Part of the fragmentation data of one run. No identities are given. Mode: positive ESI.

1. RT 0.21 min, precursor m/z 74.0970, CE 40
74.097 / 1.00
56.050 / 0.01
57.071 / 0.01
57.034 / 0.01

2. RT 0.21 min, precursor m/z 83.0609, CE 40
83.061 / 1.00
70.271 / 0.52

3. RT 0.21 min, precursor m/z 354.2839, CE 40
220.182 / 1.00
285.564 / 0.35
103.075 / 0.35
57.358 / 0.34
108.155 / 0.31

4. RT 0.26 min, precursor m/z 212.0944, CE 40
212.095 / 1.00
188.488 / 0.10
56.547 / 0.10
56.565 / 0.09
87.854 / 0.09
107.378 / 0.09
50.513 / 0.09

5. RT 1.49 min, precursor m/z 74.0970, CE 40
74.097 / 1.00
74.061 / 0.03

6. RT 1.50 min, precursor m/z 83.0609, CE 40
51.686 / 1.00
62.250 / 0.82
50.168 / 0.81

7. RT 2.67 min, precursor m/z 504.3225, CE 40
216.130 / 1.00
487.297 / 0.86
216.103 / 0.85
174.128 / 0.77
504.327 / 0.66
375.172 / 0.56
226.201 / 0.27
316.282 / 0.22
501.385 / 0.22
76.039 / 0.19
127.885 / 0.18

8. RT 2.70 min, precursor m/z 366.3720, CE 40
366.371 / 1.00
284.294 / 0.40
226.201 / 0.32
165.126 / 0.27

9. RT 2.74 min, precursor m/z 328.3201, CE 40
216.932 / 1.00
62.061 / 1.00
328.319 / 0.77
57.071 / 0.15
269.285 / 0.13

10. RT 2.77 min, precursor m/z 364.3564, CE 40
364.358 / 1.00
353.431 / 0.69
54.976 / 0.58
357.196 / 0.56

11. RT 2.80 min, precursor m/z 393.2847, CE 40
376.259 / 1.00
281.748 / 0.10
57.070 / 0.10
68.931 / 0.09
97.998 / 0.09
57.993 / 0.09
226.198 / 0.08

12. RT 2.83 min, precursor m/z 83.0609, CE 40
50.668 / 1.00
80.730 / 0.93
61.190 / 0.93

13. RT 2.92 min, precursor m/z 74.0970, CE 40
74.097 / 1.00
69.788 / 0.03

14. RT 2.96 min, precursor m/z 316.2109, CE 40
217.089 / 1.00
316.212 / 0.31
157.077 / 0.22
279.257 / 0.18
103.982 / 0.17
259.780 / 0.14

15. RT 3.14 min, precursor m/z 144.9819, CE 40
121.966 / 1.00
142.445 / 0.62
86.003 / 0.48
62.930 / 0.46

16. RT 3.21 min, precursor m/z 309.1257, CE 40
59.050 / 1.00
309.126 / 0.92
174.059 / 0.74
219.008 / 0.47
117.091 / 0.34
279.255 / 0.28
254.733 / 0.27
299.184 / 0.23
59.900 / 0.19
53.072 / 0.19

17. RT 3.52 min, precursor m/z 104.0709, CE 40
69.698 / 1.00
100.534 / 0.99

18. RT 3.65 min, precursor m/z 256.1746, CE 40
213.091 / 1.00
218.165 / 0.44
157.066 / 0.09
104.997 / 0.09
133.844 / 0.08
95.042 / 0.08

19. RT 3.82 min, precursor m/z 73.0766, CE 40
56.050 / 1.00
73.077 / 0.43
64.175 / 0.38
59.001 / 0.37
55.899 / 0.35
51.306 / 0.34

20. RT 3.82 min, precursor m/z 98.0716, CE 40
98.072 / 1.00
88.358 / 0.91
74.091 / 0.84

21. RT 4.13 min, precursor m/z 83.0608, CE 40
81.311 / 1.00
69.508 / 0.89
62.659 / 0.83
69.188 / 0.82

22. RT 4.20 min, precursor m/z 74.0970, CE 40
74.097 / 1.00
50.446 / 0.02
66.692 / 0.02

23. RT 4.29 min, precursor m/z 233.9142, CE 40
144.993 / 1.00
210.899 / 0.41
187.882 / 0.33
112.074 / 0.22
62.930 / 0.12
163.002 / 0.08
201.178 / 0.06
129.921 / 0.06

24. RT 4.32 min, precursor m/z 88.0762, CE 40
88.076 / 1.00
70.066 / 0.30
51.291 / 0.11
63.852 / 0.10
78.269 / 0.10

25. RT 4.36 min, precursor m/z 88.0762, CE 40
72.045 / 1.00
55.335 / 0.02
50.187 / 0.02

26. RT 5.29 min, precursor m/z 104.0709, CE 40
51.291 / 1.00
50.150 / 0.88
62.635 / 0.75

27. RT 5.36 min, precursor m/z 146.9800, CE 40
123.964 / 1.00
64.928 / 0.46
86.050 / 0.28
59.844 / 0.23

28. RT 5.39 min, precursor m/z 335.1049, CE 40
335.106 / 1.00
216.757 / 0.68
216.784 / 0.61
279.251 / 0.24
220.235 / 0.20
157.071 / 0.18
290.250 / 0.17
136.094 / 0.16
226.198 / 0.15
315.185 / 0.15
142.875 / 0.15
76.905 / 0.15
133.822 / 0.15
192.044 / 0.14
136.047 / 0.13
202.235 / 0.13

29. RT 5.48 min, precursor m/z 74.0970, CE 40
74.097 / 1.00
70.347 / 0.03
62.659 / 0.02

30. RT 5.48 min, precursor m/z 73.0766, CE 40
56.050 / 1.00
66.183 / 0.90

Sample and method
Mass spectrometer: Thermo Q Exactive Orbitrap
Preparation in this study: DMEM plus 10% FBS, with or without 0.2 mM hydrogen peroxide for 30 min, frozen, extracted with methanol plus amino acid internal standards, dried, reconstituted. ZIC-pHILIC column, Q Exactive Orbitrap.
Material: DMEM with 10% fetal bovine serum
Run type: medium control
This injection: group: +DON; chromatography: HILIC; SeQuant ZIC-pHILIC 5um polymer, 150x2.1mm
Title: Identifying a tryptophan derivative in hydrogen peroxide-treated cell culture medium
